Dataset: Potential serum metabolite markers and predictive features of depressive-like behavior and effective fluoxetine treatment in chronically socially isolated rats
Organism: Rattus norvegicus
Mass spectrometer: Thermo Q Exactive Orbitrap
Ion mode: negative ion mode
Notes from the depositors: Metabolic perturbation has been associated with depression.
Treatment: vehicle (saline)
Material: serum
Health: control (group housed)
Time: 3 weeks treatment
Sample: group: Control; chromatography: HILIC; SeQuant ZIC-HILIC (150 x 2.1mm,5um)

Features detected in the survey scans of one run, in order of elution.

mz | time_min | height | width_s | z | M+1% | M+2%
130.9312 | 8.69 | 6.9e4 | 33 | - | - | -
338.0890 | 8.69 | 5.4e4 | 13 | - | - | -
162.8950 | 8.69 | 5.4e4 | 20 | - | - | -
187.9426 | 8.69 | 3.9e4 | 26 | - | - | -
88.0046 | 8.69 | 3.7e4 | 13 | - | - | -
114.0210 | 8.69 | 3.5e4 | 23 | - | - | -
232.9319 | 8.69 | 3.1e4 | 13 | - | - | -
171.9479 | 8.69 | 3.1e4 | 20 | - | - | -
114.0289 | 8.69 | 2.9e4 | 33 | - | - | -
344.9542 | 8.69 | 2.6e4 | 30 | - | - | -
139.0160 | 8.69 | 1.9e4 | 33 | - | - | -
102.9499 | 8.69 | 1.7e4 | 60 | - | - | -
205.0721 | 8.69 | 1.6e4 | 46 | - | - | -
127.0413 | 8.69 | 1.4e4 | 53 | - | - | -
308.9963 | 8.75 | 1.1e5 | 20 | - | - | -
293.0489 | 8.75 | 9.6e4 | 23 | - | - | -
83.0255 | 8.75 | 5.3e4 | 59 | - | - | -
138.0320 | 8.75 | 3.3e4 | 56 | - | - | -
127.0161 | 8.75 | 2.4e4 | 43 | - | - | -
69.0094 | 8.75 | 1.8e4 | 30 | - | - | -
855.6604 | 8.81 | 3.9e5 | 10 | 1 | 55 | -
89.0476 | 8.81 | 8.5e4 | 49 | - | - | -
182.9976 | 8.81 | 5.1e4 | 20 | - | - | -
131.0474 | 8.81 | 4.6e4 | 33 | - | - | -
92.9756 | 8.81 | 4.5e4 | 119 | - | - | -
145.0631 | 8.81 | 4.1e4 | 20 | - | - | -
128.9609 | 8.81 | 2.7e4 | 20 | - | - | -
186.0231 | 8.81 | 1.9e4 | 26 | - | - | -
99.0462 | 8.81 | 1.6e4 | 16 | - | - | -
276.0174 | 8.86 | 2.7e5 | 13 | - | - | -
829.6442 | 8.86 | 2.3e5 | 17 | - | - | -
137.1057 | 8.86 | 1.4e5 | 10 | - | - | -
831.6594 | 8.86 | 9.7e4 | 17 | - | - | -
175.0367 | 8.86 | 8.8e4 | 17 | - | - | -
497.0758 | 8.86 | 7.9e4 | 13 | - | - | -
132.0315 | 8.86 | 7.0e4 | 17 | - | - | -
71.0139 | 8.92 | 4.4e5 | 23 | - | - | -
775.5971 | 8.92 | 3.3e5 | 13 | 1 | 46 | -
773.5818 | 8.92 | 1.6e5 | 13 | 1 | 56 | -
845.6754 | 8.92 | 3.8e4 | 17 | - | - | -
182.0138 | 8.97 | 2.8e5 | 10 | - | - | -
117.0569 | 8.97 | 2.4e5 | 123 | - | - | -
381.1879 | 8.97 | 1.5e5 | 10 | - | - | -
172.9934 | 8.97 | 1.2e5 | 16 | - | - | -
198.0235 | 8.97 | 6.1e4 | 56 | - | - | -
92.0077 | 8.97 | 4.7e4 | 63 | - | - | -
121.0420 | 8.97 | 4.6e4 | 20 | - | - | -
151.0410 | 8.97 | 4.0e4 | 30 | - | - | -
294.1787 | 8.97 | 3.6e4 | 23 | - | - | -
185.1189 | 8.97 | 2.6e4 | 39 | - | - | -
180.0344 | 9.03 | 1.8e5 | 10 | - | - | -
77.0151 | 9.03 | 1.5e4 | 43 | - | - | -
632.3575 | 9.08 | 2.5e5 | 13 | - | - | -
266.0880 | 9.08 | 2.4e5 | 10 | - | - | -
748.4256 | 9.08 | 1.9e5 | 13 | 1 | 40 | -
63.1523 | 9.08 | 1.4e5 | 13 | - | - | -
506.3245 | 9.14 | 5.3e5 | 13 | 1 | 29 | -
62.8168 | 9.14 | 1.7e5 | 13 | - | - | -
613.3918 | 9.14 | 1.6e5 | 13 | - | - | -
60.0376 | 9.14 | 1.2e5 | 13 | - | - | -
62.9287 | 9.14 | 9.6e4 | 13 | - | - | -
163.0622 | 9.14 | 7.7e4 | 20 | - | - | -
540.2882 | 9.19 | 3.2e5 | 13 | - | - | -
562.3160 | 9.19 | 2.6e5 | 13 | - | - | -
608.3575 | 9.19 | 2.6e5 | 17 | - | - | -
552.3313 | 9.19 | 1.7e5 | 13 | - | - | -
256.0595 | 9.19 | 1.1e5 | 23 | - | - | -
141.0859 | 9.19 | 1.0e5 | 13 | - | - | -
744.3934 | 9.19 | 1.0e5 | 10 | - | - | -
494.3245 | 9.19 | 7.7e4 | 13 | - | - | -
582.3401 | 9.19 | 5.0e4 | 20 | - | - | -
584.3568 | 9.25 | 5.5e5 | 17 | 1 | 28 | -
154.0586 | 9.25 | 5.0e5 | 13 | - | - | -
255.2329 | 9.25 | 3.4e5 | 17 | - | - | -
720.3942 | 9.25 | 3.0e5 | 13 | - | - | -
135.0860 | 9.25 | 2.4e5 | 13 | - | - | -
544.3177 | 9.25 | 2.0e5 | 17 | - | - | -
152.9873 | 9.25 | 1.3e5 | 13 | - | - | -
62.7043 | 9.25 | 7.6e4 | 13 | - | - | -
144.0677 | 9.25 | 4.1e4 | 36 | - | - | -
556.3178 | 9.30 | 5.6e5 | 20 | 1 | 40 | 22
175.0256 | 9.30 | 4.2e5 | 16 | - | - | -
478.2936 | 9.30 | 2.5e5 | 13 | - | - | -
231.9321 | 9.30 | 2.4e5 | 33 | - | - | -
466.2942 | 9.30 | 2.0e5 | 13 | - | - | -
122.0261 | 9.30 | 5.4e4 | 80 | - | - | -
452.2783 | 9.36 | 5.6e5 | 10 | - | - | -
578.3020 | 9.36 | 4.9e5 | 16 | 1 | 28 | 35
125.8744 | 9.36 | 3.0e5 | 13 | - | - | -
734.3649 | 9.36 | 1.3e5 | 17 | - | - | -
604.3247 | 9.36 | 1.2e5 | 17 | - | - | -
378.2415 | 9.41 | 2.8e5 | 17 | - | - | -
127.8715 | 9.41 | 2.3e5 | 13 | - | - | -
546.2958 | 9.41 | 1.1e5 | 16 | - | - | -
326.1244 | 9.41 | 6.1e4 | 19 | - | - | -
285.0612 | 9.47 | 2.1e5 | 13 | - | - | -
339.8978 | 9.52 | 4.5e5 | 19 | - | - | -
303.9210 | 9.52 | 4.3e5 | 16 | - | - | -
217.0161 | 9.52 | 3.6e5 | 16 | - | - | -
305.9181 | 9.52 | 3.6e5 | 13 | - | - | -
341.8944 | 9.52 | 3.6e5 | 19 | - | - | -
323.0364 | 9.52 | 3.0e5 | 13 | - | - | -
376.0391 | 9.52 | 2.7e5 | 20 | - | - | -
218.0403 | 9.52 | 2.6e5 | 20 | - | - | -
246.9915 | 9.52 | 2.5e5 | 13 | - | - | -
216.9449 | 9.52 | 2.4e5 | 13 | - | - | -
95.0146 | 9.52 | 2.3e5 | 23 | - | - | -
535.0491 | 9.52 | 1.7e5 | 20 | - | - | -
537.0464 | 9.52 | 1.4e5 | 16 | - | - | -
73.0296 | 9.52 | 1.4e5 | 26 | - | - | -
91.9743 | 9.52 | 1.2e5 | 20 | - | - | -
380.2571 | 9.52 | 8.4e4 | 33 | - | - | -
89.0138 | 9.52 | 7.9e4 | 39 | - | - | -
215.1186 | 9.57 | 5.0e5 | 20 | - | - | -
165.0412 | 9.57 | 4.5e5 | 16 | - | - | -
89.0220 | 9.57 | 4.1e5 | 26 | - | - | -
217.1157 | 9.57 | 1.7e5 | 20 | - | - | -
125.0255 | 9.57 | 1.7e5 | 16 | - | - | -
268.0364 | 9.57 | 1.3e5 | 23 | - | - | -
292.1403 | 9.63 | 5.0e5 | 23 | - | - | -
75.0089 | 9.63 | 4.9e5 | 46 | - | - | -
133.0155 | 9.63 | 3.6e5 | 19 | - | - | -
242.0521 | 9.63 | 2.6e5 | 33 | - | - | -
136.8642 | 9.63 | 2.4e5 | 49 | - | - | -
132.9014 | 9.63 | 5.2e4 | 29 | - | - | -
154.0465 | 9.68 | 5.6e5 | 10 | - | - | -
247.0402 | 9.68 | 5.3e5 | 10 | - | - | -
166.8339 | 9.68 | 4.7e5 | 26 | - | - | -
134.8662 | 9.68 | 4.5e5 | 29 | - | - | -
130.0885 | 9.68 | 4.4e5 | 19 | - | - | -
82.9545 | 9.68 | 2.9e5 | 26 | - | - | -
328.1169 | 9.68 | 2.5e5 | 16 | - | - | -
86.0001 | 9.68 | 2.3e5 | 33 | - | - | -
170.8342 | 9.68 | 1.4e5 | 13 | - | - | -
96.9230 | 9.68 | 1.3e5 | 29 | - | - | -
221.9027 | 9.68 | 1.2e5 | 16 | - | - | -
84.9517 | 9.68 | 1.1e5 | 26 | - | - | -
209.0676 | 9.68 | 1.1e5 | 10 | - | - | -
447.0601 | 9.68 | 8.9e4 | 10 | - | - | -
108.9032 | 9.68 | 7.2e4 | 20 | - | - | -
349.0022 | 9.74 | 3.9e5 | 13 | - | - | -
313.0975 | 9.74 | 2.8e5 | 10 | - | - | -
173.9983 | 9.74 | 2.1e5 | 13 | - | - | -
293.0100 | 9.74 | 2.1e5 | 16 | - | - | -
89.0275 | 9.74 | 2.0e5 | 16 | - | - | -
192.0520 | 9.74 | 1.5e5 | 13 | - | - | -
311.0439 | 9.74 | 6.0e4 | 16 | - | - | -
104.0445 | 9.74 | 5.0e4 | 72 | - | - | -
125.9477 | 9.79 | 5.5e5 | 13 | - | - | -
328.4844 | 9.79 | 5.3e5 | 13 | - | - | -
330.4813 | 9.79 | 5.2e5 | 13 | - | - | -
354.9857 | 9.79 | 5.1e5 | 13 | - | - | -
250.9765 | 9.79 | 5.0e5 | 13 | - | - | -
356.9830 | 9.79 | 5.0e5 | 13 | - | - | -
246.9825 | 9.79 | 5.0e5 | 16 | - | - | -
82.9723 | 9.79 | 4.7e5 | 20 | - | - | -
355.9846 | 9.79 | 3.8e5 | 13 | - | - | -
460.9921 | 9.79 | 3.4e5 | 13 | - | - | -
108.9212 | 9.79 | 3.4e5 | 13 | - | - | -
299.9856 | 9.79 | 3.3e5 | 13 | - | - | -
106.9240 | 9.79 | 3.2e5 | 13 | - | - | -
74.9403 | 9.79 | 3.1e5 | 16 | - | - | -
331.4801 | 9.79 | 3.1e5 | 13 | - | - | -
409.9855 | 9.79 | 3.0e5 | 13 | 1 | 25 | 58
199.9711 | 9.79 | 2.9e5 | 13 | - | - | -
197.0228 | 9.79 | 2.7e5 | 20 | - | - | -
515.9926 | 9.79 | 2.5e5 | 13 | - | - | -
245.1141 | 9.79 | 2.5e5 | 16 | - | - | -
517.9894 | 9.79 | 2.3e5 | 16 | - | - | -
91.9674 | 9.79 | 2.2e5 | 13 | - | - | -
127.9447 | 9.79 | 2.2e5 | 13 | - | - | -
305.9768 | 9.79 | 2.2e5 | 13 | - | - | -
358.9799 | 9.79 | 2.0e5 | 13 | - | - | -
407.9893 | 9.79 | 1.7e5 | 13 | - | - | -
597.4948 | 9.79 | 1.7e5 | 13 | - | - | -
213.0176 | 9.79 | 1.7e5 | 16 | - | - | -
490.4895 | 9.79 | 1.6e5 | 13 | - | - | -
252.9738 | 9.79 | 1.4e5 | 16 | - | - | -
488.4927 | 9.79 | 1.4e5 | 13 | - | - | -
110.9182 | 9.79 | 1.4e5 | 13 | - | - | -
598.4930 | 9.79 | 1.1e5 | 13 | - | - | -
178.0518 | 9.79 | 9.4e4 | 58 | - | - | -
199.0203 | 9.79 | 8.6e4 | 16 | - | - | -
445.0177 | 9.79 | 6.8e4 | 13 | - | - | -
217.1197 | 9.79 | 6.3e4 | 16 | - | - | -
468.9801 | 9.79 | 6.0e4 | 13 | - | - | -
116.0367 | 9.79 | 4.1e4 | 20 | - | - | -
153.8697 | 9.85 | 2.6e5 | 20 | - | - | -
383.4845 | 9.85 | 1.9e5 | 13 | - | - | -
596.4962 | 9.85 | 1.8e5 | 13 | - | - | -
599.4918 | 9.85 | 9.0e4 | 13 | - | - | -
257.0549 | 9.90 | 2.6e5 | 10 | - | - | -
221.8428 | 9.90 | 2.0e5 | 10 | - | - | -
155.0838 | 9.90 | 1.1e5 | 13 | - | - | -
205.8403 | 9.90 | 8.3e4 | 16 | - | - | -
157.8639 | 9.90 | 5.0e4 | 13 | - | - | -
98.9500 | 9.90 | 4.8e4 | 16 | - | - | -
164.0728 | 9.90 | 2.9e4 | 16 | - | - | -
126.9372 | 9.95 | 5.0e5 | 65 | - | - | -
154.0466 | 10.01 | 3.2e5 | 13 | - | - | -
131.0726 | 10.01 | 1.4e5 | 299 | - | - | -
129.0683 | 10.01 | 1.4e5 | 19 | - | - | -
145.0153 | 10.01 | 1.1e5 | 29 | - | - | -
248.0539 | 10.06 | 3.8e5 | 13 | - | - | -
293.1144 | 10.06 | 3.6e5 | 16 | - | - | -
117.0571 | 10.06 | 1.4e5 | 369 | - | - | -
225.0835 | 10.06 | 1.1e5 | 16 | - | - | -
89.0342 | 10.06 | 6.2e4 | 42 | - | - | -
133.0519 | 10.06 | 5.7e4 | 42 | - | - | -
90.0195 | 10.06 | 5.1e4 | 72 | - | - | -
81.0349 | 10.06 | 4.8e4 | 16 | - | - | -
98.0257 | 10.06 | 4.1e4 | 29 | - | - | -
129.0570 | 10.11 | 4.1e5 | 128 | - | - | -
73.0296 | 10.11 | 4.0e5 | 13 | - | - | -
107.0361 | 10.11 | 3.4e5 | 13 | - | - | -
115.0414 | 10.11 | 3.0e5 | 19 | - | - | -
138.0571 | 10.11 | 2.8e5 | 10 | - | - | -
267.0716 | 10.11 | 2.6e5 | 13 | - | - | -
128.0366 | 10.11 | 2.3e5 | 65 | - | - | -
60.0171 | 10.11 | 1.9e5 | 13 | - | - | -
87.0457 | 10.11 | 1.5e5 | 16 | - | - | -
223.0267 | 10.11 | 1.4e5 | 16 | - | - | -
99.0461 | 10.11 | 1.4e5 | 16 | - | - | -
272.0977 | 10.11 | 1.3e5 | 13 | - | - | -
221.0307 | 10.11 | 1.2e5 | 36 | - | - | -
255.0719 | 10.11 | 1.1e5 | 13 | - | - | -
82.0302 | 10.11 | 1.0e5 | 16 | - | - | -
646.5233 | 10.11 | 8.7e4 | 16 | - | - | -
198.0236 | 10.11 | 8.0e4 | 36 | - | - | -
293.1758 | 10.11 | 7.7e4 | 19 | - | - | -
128.0728 | 10.11 | 7.4e4 | 16 | - | - | -
128.9343 | 10.17 | 4.3e5 | 68 | - | - | -
72.9932 | 10.17 | 3.3e5 | 19 | - | - | -
99.0097 | 10.17 | 3.2e5 | 26 | - | - | -
97.0303 | 10.17 | 2.0e5 | 13 | - | - | -
293.0489 | 10.17 | 1.8e5 | 26 | - | - | -
306.9991 | 10.17 | 1.5e5 | 19 | - | - | -
308.9962 | 10.17 | 1.2e5 | 19 | - | - | -
219.0151 | 10.17 | 1.2e5 | 36 | - | - | -
300.0756 | 10.17 | 1.1e5 | 19 | - | - | -
340.9601 | 10.17 | 1.1e5 | 26 | - | - | -
310.0966 | 10.17 | 1.0e5 | 22 | - | - | -
145.0517 | 10.17 | 9.5e4 | 42 | - | - | -
253.0565 | 10.17 | 9.0e4 | 19 | - | - | -
243.1350 | 10.17 | 7.6e4 | 26 | - | - | -
89.0334 | 10.17 | 7.2e4 | 32 | - | - | -
130.9312 | 10.17 | 6.6e4 | 52 | - | - | -
132.0315 | 10.17 | 6.2e4 | 26 | - | - | -
564.3307 | 10.17 | 5.9e4 | 36 | - | - | -
162.8949 | 10.17 | 5.7e4 | 32 | - | - | -
144.0465 | 10.17 | 4.6e4 | 82 | - | - | -
89.0423 | 10.17 | 3.3e4 | 19 | - | - | -
239.0773 | 10.22 | 4.1e5 | 19 | - | - | -
277.0507 | 10.22 | 3.4e5 | 10 | - | - | -
129.0207 | 10.22 | 1.8e5 | 36 | - | - | -
285.0827 | 10.22 | 1.7e5 | 16 | - | - | -
131.0474 | 10.22 | 1.3e5 | 32 | - | - | -
115.0050 | 10.22 | 1.1e5 | 29 | - | - | -
159.0307 | 10.22 | 8.6e4 | 22 | - | - | -
111.0101 | 10.22 | 7.8e4 | 32 | - | - | -
195.0517 | 10.22 | 7.1e4 | 32 | - | - | -
160.8978 | 10.22 | 6.6e4 | 32 | - | - | -
329.1089 | 10.22 | 6.0e4 | 19 | - | - | -
102.9579 | 10.27 | 2.4e5 | 16 | - | - | -
259.9861 | 10.27 | 1.8e5 | 13 | - | - | -
375.1146 | 10.27 | 1.3e5 | 10 | - | - | -
120.0138 | 10.27 | 1.3e5 | 29 | - | - | -
144.0313 | 10.27 | 7.8e4 | 45 | - | - | -
124.0086 | 10.27 | 7.5e4 | 10 | - | - | -
342.9572 | 10.27 | 7.4e4 | 32 | - | - | -
158.0833 | 10.27 | 7.1e4 | 59 | - | - | -
96.0100 | 10.27 | 6.9e4 | 26 | - | - | -
163.0259 | 10.27 | 6.4e4 | 42 | - | - | -
172.9586 | 10.27 | 5.9e4 | 23 | - | - | -
141.0205 | 10.27 | 4.7e4 | 49 | - | - | -
205.0359 | 10.27 | 4.6e4 | 23 | - | - | -
541.3339 | 10.27 | 4.3e4 | 20 | - | - | -
103.0047 | 10.27 | 3.4e4 | 20 | - | - | -
164.8370 | 10.33 | 2.7e5 | 13 | - | - | -
155.8752 | 10.33 | 2.2e5 | 16 | - | - | -
118.9054 | 10.33 | 1.9e5 | 39 | - | - | -
116.9085 | 10.33 | 1.9e5 | 46 | - | - | -
135.0367 | 10.33 | 1.2e5 | 23 | - | - | -
92.9287 | 10.33 | 1.1e5 | 16 | - | - | -
157.8730 | 10.33 | 1.1e5 | 16 | - | - | -
271.0670 | 10.33 | 8.7e4 | 16 | - | - | -
158.8477 | 10.33 | 5.3e4 | 13 | - | - | -
163.0621 | 10.33 | 4.7e4 | 13 | - | - | -
156.0677 | 10.33 | 4.6e4 | 16 | - | - | -
135.9721 | 10.33 | 3.9e4 | 23 | - | - | -
114.0210 | 10.33 | 3.6e4 | 23 | - | - | -
139.0048 | 10.33 | 3.4e4 | 46 | - | - | -
157.9324 | 10.33 | 3.1e4 | 16 | - | - | -
138.0319 | 10.33 | 3.1e4 | 46 | - | - | -
323.0790 | 10.33 | 2.7e4 | 13 | - | - | -
802.5602 | 10.33 | 2.5e4 | 20 | - | - | -
380.2573 | 10.33 | 1.9e4 | 20 | - | - | -
390.8701 | 10.33 | 1.7e4 | 20 | - | - | -
379.2453 | 10.33 | 1.6e4 | 16 | - | - | -
86.0002 | 10.38 | 2.7e5 | 29 | - | - | -
232.9313 | 10.38 | 1.4e5 | 23 | 1 | 26 | -
187.8618 | 10.38 | 1.2e5 | 13 | - | - | -
140.9873 | 10.38 | 1.2e5 | 23 | - | - | -
130.0521 | 10.38 | 1.1e5 | 13 | - | - | -
189.8588 | 10.38 | 9.7e4 | 13 | - | - | -
120.9025 | 10.38 | 7.2e4 | 39 | - | - | -
568.3622 | 10.38 | 7.2e4 | 20 | 1 | 21 | -
89.0140 | 10.38 | 6.3e4 | 23 | - | - | -
119.9483 | 10.38 | 5.2e4 | 16 | - | - | -
174.0417 | 10.38 | 4.5e4 | 10 | - | - | -
159.8705 | 10.38 | 4.1e4 | 20 | - | - | -
93.0102 | 10.38 | 3.8e4 | 66 | - | - | -
178.8813 | 10.38 | 3.1e4 | 30 | - | - | -
256.0861 | 10.38 | 2.6e4 | 16 | - | - | -
221.9032 | 10.38 | 2.4e4 | 16 | - | - | -
163.9093 | 10.38 | 2.2e4 | 13 | - | - | -
89.0111 | 10.38 | 2.1e4 | 39 | - | - | -
565.3340 | 10.38 | 1.3e4 | 13 | - | - | -
131.0362 | 10.44 | 3.4e5 | 20 | - | - | -
187.9426 | 10.44 | 2.6e5 | 33 | - | - | -
157.0127 | 10.44 | 1.0e5 | 26 | - | - | -
229.9374 | 10.44 | 9.0e4 | 23 | - | - | -
192.9892 | 10.44 | 8.6e4 | 17 | - | - | -
84.9517 | 10.44 | 7.8e4 | 17 | - | - | -
170.8341 | 10.44 | 7.1e4 | 16 | - | - | -
146.9672 | 10.44 | 6.9e4 | 20 | - | - | -
83.0255 | 10.44 | 6.7e4 | 52 | - | - | -
221.0127 | 10.44 | 6.1e4 | 20 | - | - | -
96.9611 | 10.44 | 5.0e4 | 20 | - | - | -
186.9346 | 10.44 | 4.9e4 | 20 | - | - | -
89.0036 | 10.44 | 4.7e4 | 26 | - | - | -
168.8372 | 10.44 | 4.1e4 | 13 | - | - | -
162.9834 | 10.44 | 3.3e4 | 23 | - | - | -
248.9218 | 10.44 | 3.0e4 | 16 | - | - | -
267.9526 | 10.44 | 2.7e4 | 17 | - | - | -
142.9452 | 10.44 | 2.6e4 | 20 | - | - | -
146.9842 | 10.44 | 2.1e4 | 20 | - | - | -
263.0174 | 10.44 | 2.1e4 | 23 | - | - | -
89.0421 | 10.44 | 1.8e4 | 17 | - | - | -
148.9922 | 10.44 | 1.7e4 | 20 | - | - | -
211.1094 | 10.44 | 1.5e4 | 17 | - | - | -
126.9063 | 10.44 | 1.0e4 | 13 | - | - | -
98.9500 | 10.49 | 5.0e5 | 13 | - | - | -
132.0679 | 10.49 | 4.3e5 | 13 | - | - | -
89.0222 | 10.49 | 2.9e5 | 40 | - | - | -
82.9546 | 10.49 | 2.6e5 | 17 | - | - | -
171.9479 | 10.49 | 2.1e5 | 13 | - | - | -
100.9471 | 10.49 | 2.0e5 | 17 | - | - | -
220.0079 | 10.49 | 1.7e5 | 13 | - | - | -
173.9634 | 10.49 | 1.5e5 | 17 | - | - | -
117.9301 | 10.49 | 1.0e5 | 17 | - | - | -
229.9527 | 10.49 | 9.7e4 | 20 | - | - | -
278.1245 | 10.49 | 9.0e4 | 23 | 1 | 17 | -
244.9684 | 10.49 | 9.0e4 | 10 | - | - | -
233.9302 | 10.49 | 5.6e4 | 20 | - | - | -
113.9903 | 10.49 | 3.8e4 | 30 | - | - | -
118.9281 | 10.49 | 2.8e4 | 10 | - | - | -
245.9474 | 10.49 | 2.8e4 | 20 | - | - | -
110.0261 | 10.49 | 2.4e4 | 66 | - | - | -
183.0054 | 10.49 | 2.3e4 | 56 | - | - | -
129.9375 | 10.49 | 2.1e4 | 20 | - | - | -
126.0322 | 10.49 | 1.8e4 | 52 | - | - | -
267.0176 | 10.49 | 1.8e4 | 13 | - | - | -
69.0094 | 10.49 | 1.4e4 | 20 | - | - | -
175.9427 | 10.49 | 1.4e4 | 13 | - | - | -
109.0421 | 10.49 | 1.2e4 | 20 | - | - | -
99.9268 | 10.55 | 4.5e5 | 17 | - | - | -
188.9504 | 10.55 | 2.2e5 | 13 | - | - | -
111.0215 | 10.55 | 9.0e4 | 13 | - | - | -
128.9300 | 10.55 | 7.2e4 | 13 | - | - | -
114.9354 | 10.55 | 5.6e4 | 17 | - | - | -
203.0181 | 10.55 | 5.0e4 | 20 | - | - | -
123.0102 | 10.55 | 1.7e4 | 20 | - | - | -
114.9912 | 10.55 | 1.4e4 | 13 | - | - | -
235.9264 | 10.60 | 4.7e5 | 13 | - | - | -
146.9398 | 10.60 | 2.9e5 | 13 | - | - | -
192.9294 | 10.60 | 1.2e5 | 10 | - | - | -
102.9500 | 10.60 | 6.4e4 | 10 | - | - | -
189.9323 | 10.60 | 5.8e4 | 10 | - | - | -
146.9242 | 10.60 | 5.0e4 | 10 | - | - | -
329.1089 | 10.60 | 4.0e4 | 10 | - | - | -
194.9248 | 10.60 | 3.8e4 | 13 | - | - | -
81.0463 | 10.66 | 4.0e5 | 13 | - | - | -
176.9059 | 10.66 | 1.2e5 | 10 | - | - | -
245.1143 | 10.66 | 9.9e4 | 13 | - | - | -
309.0227 | 10.66 | 3.7e4 | 30 | - | - | -
218.9916 | 10.71 | 9.6e4 | 26 | - | - | -
217.1196 | 10.71 | 5.7e4 | 33 | - | - | -
128.9472 | 10.71 | 4.1e4 | 16 | - | - | -
224.0781 | 10.71 | 3.8e4 | 29 | - | - | -
625.9105 | 10.77 | 4.9e5 | 13 | - | - | -
128.9552 | 10.77 | 4.8e5 | 13 | - | - | -
374.0260 | 10.77 | 4.0e5 | 13 | - | - | -
118.9320 | 10.77 | 2.5e5 | 20 | - | - | -
459.9854 | 10.77 | 1.8e5 | 10 | - | - | -
128.9536 | 10.77 | 1.8e5 | 20 | - | - | -
424.8699 | 10.77 | 1.4e5 | 16 | - | - | -
280.9082 | 10.77 | 1.3e5 | 23 | - | - | -
128.9517 | 10.77 | 9.4e4 | 13 | - | - | -
256.9473 | 10.77 | 8.6e4 | 16 | - | - | -
